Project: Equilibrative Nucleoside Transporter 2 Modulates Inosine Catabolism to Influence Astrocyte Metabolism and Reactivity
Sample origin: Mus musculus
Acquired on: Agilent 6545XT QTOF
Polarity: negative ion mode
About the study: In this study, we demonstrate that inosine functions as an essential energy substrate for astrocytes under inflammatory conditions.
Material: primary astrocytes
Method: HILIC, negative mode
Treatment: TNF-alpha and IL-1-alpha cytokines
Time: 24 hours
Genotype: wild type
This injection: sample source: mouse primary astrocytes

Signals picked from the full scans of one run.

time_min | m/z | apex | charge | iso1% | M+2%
9.00 | 79.0 | 9.3e2 | - | - | -
9.05 | 197.0 | 2.2e3 | - | - | -
9.07 | 136.9 | 2.4e3 | - | - | -
9.08 | 174.0 | 1.0e3 | - | - | -
9.09 | 79.0 | 1.2e3 | - | - | -
9.10 | 175.0 | 7.6e2 | - | - | -
9.13 | 234.9 | 4.1e2 | - | - | -
9.15 | 155.9 | 8.6e2 | - | - | -
9.22 | 77.0 | 1.0e4 | - | - | -
9.23 | 79.0 | 1.1e3 | - | - | -
9.29 | 478.1 | 4.2e2 | - | - | -
9.31 | 233.9 | 5.6e2 | - | - | -
9.38 | 197.0 | 2.0e3 | - | - | -
9.39 | 79.0 | 1.1e3 | - | - | -
9.44 | 79.0 | 1.1e3 | - | - | -
9.49 | 79.0 | 9.7e2 | - | - | -
9.54 | 79.0 | 1.1e3 | - | - | -
9.64 | 79.0 | 1.0e3 | - | - | -
9.64 | 120.0 | 5.3e2 | - | - | -
9.71 | 79.0 | 9.5e2 | - | - | -
9.73 | 469.1 | 3.9e2 | - | - | -
9.84 | 79.0 | 9.7e2 | - | - | -
9.85 | 233.0 | 4.5e2 | - | - | -
9.85 | 120.0 | 3.9e2 | - | - | -
9.93 | 176.9 | 5.0e2 | - | - | -
9.94 | 79.0 | 9.6e2 | - | - | -
9.97 | 463.1 | 4.1e2 | - | - | -
9.98 | 120.0 | 4.1e2 | - | - | -
10.03 | 197.0 | 1.8e3 | - | - | -
10.06 | 79.0 | 1.0e3 | - | - | -
10.10 | 120.0 | 3.9e2 | - | - | -
10.11 | 265.1 | 9.2e2 | - | - | -
10.12 | 79.0 | 1.0e3 | - | - | -
10.13 | 260.1 | 5.3e2 | - | - | -
10.13 | 478.1 | 4.5e2 | - | - | -
10.24 | 120.0 | 4.2e2 | - | - | -
10.25 | 79.0 | 7.9e2 | - | - | -
10.30 | 463.0 | 4.0e2 | - | - | -
10.31 | 79.0 | 8.5e2 | - | - | -
10.31 | 78.0 | 7.7e2 | - | - | -
10.36 | 79.0 | 8.3e2 | - | - | -
10.36 | 120.0 | 4.4e2 | - | - | -
10.38 | 95.0 | 2.1e3 | - | - | -
10.39 | 120.0 | 4.2e2 | - | - | -
10.44 | 257.0 | 7.0e2 | - | - | -
10.46 | 120.0 | 4.1e2 | - | - | -
10.48 | 197.0 | 1.7e3 | - | - | -
10.54 | 120.0 | 4.3e2 | - | - | -
10.58 | 197.0 | 1.8e3 | - | - | -
10.63 | 79.0 | 8.4e2 | - | - | -
10.66 | 463.0 | 5.5e2 | - | - | -
10.68 | 463.0 | 4.4e2 | - | - | -
10.68 | 120.0 | 3.8e2 | - | - | -
10.69 | 396.9 | 4.4e2 | - | - | -
10.72 | 463.0 | 4.1e2 | - | - | -
10.74 | 120.0 | 4.1e2 | - | - | -
10.79 | 544.8 | 3.8e2 | - | - | -
10.80 | 466.9 | 5.2e2 | - | - | -
10.80 | 234.9 | 4.3e2 | - | - | -
10.85 | 197.0 | 1.7e3 | - | - | -
10.88 | 463.1 | 4.6e2 | - | - | -
10.92 | 197.0 | 1.8e3 | - | - | -
10.94 | 462.9 | 4.4e2 | - | - | -
10.95 | 120.0 | 4.3e2 | - | - | -
10.97 | 232.9 | 2.5e3 | - | - | -
10.98 | 79.0 | 8.2e2 | - | - | -
11.00 | 197.0 | 1.7e3 | - | - | -
11.00 | 120.0 | 4.6e2 | - | - | -
11.02 | 463.0 | 4.6e2 | - | - | -
11.05 | 120.0 | 3.9e2 | - | - | -
11.08 | 396.9 | 4.6e2 | - | - | -
11.08 | 120.0 | 3.9e2 | - | - | -
11.09 | 79.0 | 7.8e2 | - | - | -
11.14 | 120.0 | 5.2e2 | - | - | -
11.21 | 292.9 | 9.2e2 | - | - | -
11.22 | 79.0 | 8.2e2 | - | - | -
11.23 | 462.7 | 4.8e2 | - | - | -
11.26 | 404.1 | 3.9e2 | - | - | -
11.28 | 79.0 | 7.8e2 | - | - | -
11.28 | 120.0 | 5.1e2 | - | - | -
11.28 | 456.0 | 4.2e2 | - | - | -
11.30 | 121.0 | 2.0e3 | - | - | -
11.30 | 382.1 | 4.0e2 | - | - | -
11.31 | 79.0 | 9.2e2 | - | - | -
11.33 | 335.9 | 5.9e2 | - | - | -
11.33 | 545.1 | 4.1e2 | - | - | -
11.34 | 455.9 | 4.2e2 | - | - | -
11.34 | 347.1 | 4.2e2 | - | - | -
11.35 | 397.0 | 5.8e2 | - | - | -
11.37 | 79.0 | 8.0e2 | - | - | -
11.37 | 411.1 | 4.2e2 | - | - | -
11.37 | 471.6 | 4.0e2 | - | - | -
11.38 | 466.9 | 7.0e2 | - | - | -
11.38 | 258.9 | 7.0e2 | - | - | -
11.38 | 484.4 | 3.8e2 | - | - | -
11.38 | 282.7 | 4.0e2 | - | - | -
11.39 | 352.4 | 4.2e2 | - | - | -
11.39 | 97.0 | 4.1e2 | - | - | -
11.40 | 360.9 | 4.8e2 | - | - | -
11.40 | 251.0 | 4.7e2 | - | - | -
11.40 | 395.1 | 4.0e2 | - | - | -
11.41 | 272.1 | 4.8e2 | - | - | -
11.42 | 396.9 | 7.9e2 | 1 | 31 | -
11.42 | 466.9 | 5.2e2 | - | - | -
11.42 | 281.1 | 4.6e2 | - | - | -
11.42 | 454.1 | 4.0e2 | - | - | -
11.43 | 301.0 | 6.6e2 | - | - | -
11.43 | 120.0 | 6.3e2 | - | - | -
11.43 | 337.9 | 5.0e2 | - | - | -
11.43 | 164.0 | 1.8e3 | - | - | -
11.43 | 550.4 | 5.1e2 | - | - | -
11.45 | 463.1 | 7.6e2 | - | - | -
11.45 | 623.1 | 4.2e2 | - | - | -
11.45 | 163.1 | 4.1e2 | - | - | -
11.45 | 460.1 | 3.9e2 | - | - | -
11.46 | 336.9 | 2.0e3 | - | - | -
11.46 | 189.0 | 8.4e2 | - | - | -
11.46 | 489.7 | 5.8e2 | - | - | -
11.46 | 471.3 | 5.7e2 | - | - | -
11.46 | 344.0 | 5.2e2 | - | - | -
11.46 | 516.6 | 4.2e2 | - | - | -
11.47 | 416.1 | 5.4e2 | - | - | -
11.47 | 233.0 | 4.4e2 | - | - | -
11.48 | 426.1 | 7.7e2 | - | - | -
11.48 | 120.0 | 5.0e2 | - | - | -
11.48 | 456.1 | 4.9e2 | - | - | -
11.49 | 469.4 | 4.9e2 | - | - | -
11.50 | 234.0 | 7.7e2 | - | - | -
11.51 | 79.0 | 5.4e2 | - | - | -
11.51 | 550.1 | 3.8e2 | - | - | -
11.53 | 436.1 | 7.1e2 | - | - | -
11.53 | 396.4 | 4.3e2 | - | - | -
11.54 | 260.1 | 5.5e2 | - | - | -
11.54 | 423.1 | 4.2e2 | - | - | -
11.55 | 435.1 | 3.0e3 | - | - | -
11.55 | 468.7 | 5.0e2 | - | - | -
11.56 | 120.0 | 6.9e2 | - | - | -
11.56 | 237.6 | 4.1e2 | - | - | -
11.56 | 347.1 | 4.0e2 | - | - | -
11.57 | 463.0 | 7.1e2 | - | - | -
11.57 | 484.4 | 4.3e2 | - | - | -
11.58 | 252.0 | 1.1e3 | - | - | -
11.58 | 467.1 | 7.3e2 | - | - | -
11.59 | 303.5 | 7.8e2 | - | - | -
11.59 | 208.0 | 5.9e2 | - | - | -
11.60 | 445.0 | 4.0e2 | - | - | -
11.61 | 434.1 | 4.8e2 | - | - | -
11.62 | 462.7 | 5.2e2 | - | - | -
11.62 | 483.1 | 4.9e2 | - | - | -
11.62 | 467.5 | 4.0e2 | - | - | -
11.62 | 489.4 | 7.8e2 | - | - | -
11.62 | 373.1 | 4.0e2 | - | - | -
11.63 | 381.7 | 5.0e2 | - | - | -
11.63 | 617.1 | 4.8e2 | - | - | -
11.63 | 78.9 | 4.0e2 | - | - | -
11.64 | 259.6 | 1.5e3 | - | - | -
11.65 | 544.4 | 5.6e2 | - | - | -
11.65 | 544.8 | 5.0e2 | - | - | -
11.65 | 372.1 | 4.9e2 | - | - | -
11.66 | 608.1 | 4.7e2 | - | - | -
11.67 | 463.0 | 7.1e2 | - | - | -
11.67 | 484.1 | 8.1e2 | - | - | -
11.70 | 478.1 | 7.3e2 | - | - | -
11.70 | 455.9 | 4.8e2 | - | - | -
11.71 | 483.7 | 1.2e3 | - | - | -
11.72 | 471.5 | 4.9e2 | - | - | -
11.72 | 234.0 | 8.2e2 | - | - | -
11.72 | 451.8 | 4.7e2 | - | - | -
11.73 | 483.4 | 1.0e3 | - | - | -
11.73 | 469.1 | 6.4e2 | - | - | -
11.73 | 467.3 | 6.1e2 | - | - | -
11.74 | 417.1 | 7.9e2 | - | - | -
11.74 | 463.0 | 6.8e2 | - | - | -
11.74 | 404.1 | 4.4e2 | - | - | -
11.74 | 471.3 | 3.8e2 | - | - | -
11.75 | 489.1 | 5.3e2 | - | - | -
11.75 | 312.1 | 4.0e2 | - | - | -
11.77 | 617.4 | 4.1e2 | - | - | -
11.78 | 463.4 | 5.5e2 | - | - | -
11.80 | 463.0 | 5.5e2 | - | - | -
11.82 | 120.0 | 5.6e2 | - | - | -
11.83 | 477.4 | 4.6e2 | - | - | -
11.85 | 463.0 | 6.7e2 | - | - | -
11.86 | 120.0 | 5.7e2 | - | - | -
11.88 | 347.1 | 4.2e2 | - | - | -
11.89 | 451.5 | 5.0e2 | - | - | -
11.89 | 456.0 | 4.8e2 | - | - | -
11.90 | 544.1 | 3.8e2 | - | - | -
11.91 | 471.6 | 4.3e2 | - | - | -
11.92 | 312.1 | 4.0e2 | - | - | -
11.93 | 471.3 | 4.0e2 | - | - | -
11.94 | 622.8 | 3.8e2 | - | - | -
11.97 | 451.5 | 4.6e2 | - | - | -
11.98 | 281.1 | 4.3e2 | - | - | -
11.99 | 467.3 | 4.9e2 | - | - | -
12.02 | 463.0 | 5.8e2 | - | - | -
12.05 | 463.0 | 6.0e2 | - | - | -
12.05 | 478.4 | 5.0e2 | - | - | -
12.07 | 147.0 | 1.2e3 | - | - | -
12.09 | 463.0 | 5.8e2 | - | - | -
12.09 | 451.6 | 4.1e2 | - | - | -
12.12 | 462.8 | 5.1e2 | - | - | -
12.12 | 463.0 | 6.0e2 | - | - | -
12.16 | 85.0 | 5.1e2 | - | - | -
12.16 | 120.0 | 5.0e2 | - | - | -
12.19 | 98.9 | 2.2e4 | - | - | -
12.22 | 463.1 | 5.9e2 | - | - | -
12.26 | 477.7 | 9.2e2 | - | - | -
12.26 | 478.4 | 4.6e2 | - | - | -
12.26 | 463.4 | 4.3e2 | - | - | -
12.27 | 83.0 | 1.3e3 | - | - | -
12.28 | 100.9 | 6.0e3 | - | - | -
12.31 | 463.1 | 5.5e2 | - | - | -
12.32 | 66.0 | 1.2e3 | - | - | -
12.34 | 477.4 | 3.9e2 | - | - | -
12.47 | 467.0 | 4.6e2 | - | - | -
12.47 | 78.0 | 3.8e2 | - | - | -
12.51 | 146.0 | 1.2e4 | - | - | -
12.51 | 80.9 | 4.0e2 | - | - | -
12.52 | 489.4 | 4.1e2 | - | - | -
12.58 | 463.0 | 4.9e2 | - | - | -
12.72 | 463.1 | 4.5e2 | - | - | -
12.74 | 190.0 | 5.7e3 | - | - | -
12.74 | 78.9 | 4.1e2 | - | - | -
12.78 | 234.0 | 1.7e3 | - | - | -
12.83 | 283.3 | 4.2e2 | - | - | -
12.90 | 463.0 | 4.2e2 | - | - | -
13.26 | 80.9 | 4.3e2 | - | - | -
13.30 | 121.0 | 5.1e2 | - | - | -
13.36 | 73.0 | 5.2e2 | - | - | -
13.38 | 477.7 | 3.8e2 | - | - | -
13.61 | 147.0 | 6.0e2 | - | - | -
13.76 | 99.0 | 4.5e2 | - | - | -
14.10 | 283.3 | 4.5e2 | - | - | -
14.31 | 157.0 | 4.3e2 | - | - | -
14.76 | 73.0 | 4.2e2 | - | - | -
15.11 | 73.0 | 4.1e2 | - | - | -
15.60 | 99.0 | 5.3e2 | - | - | -
15.69 | 157.0 | 4.4e2 | - | - | -
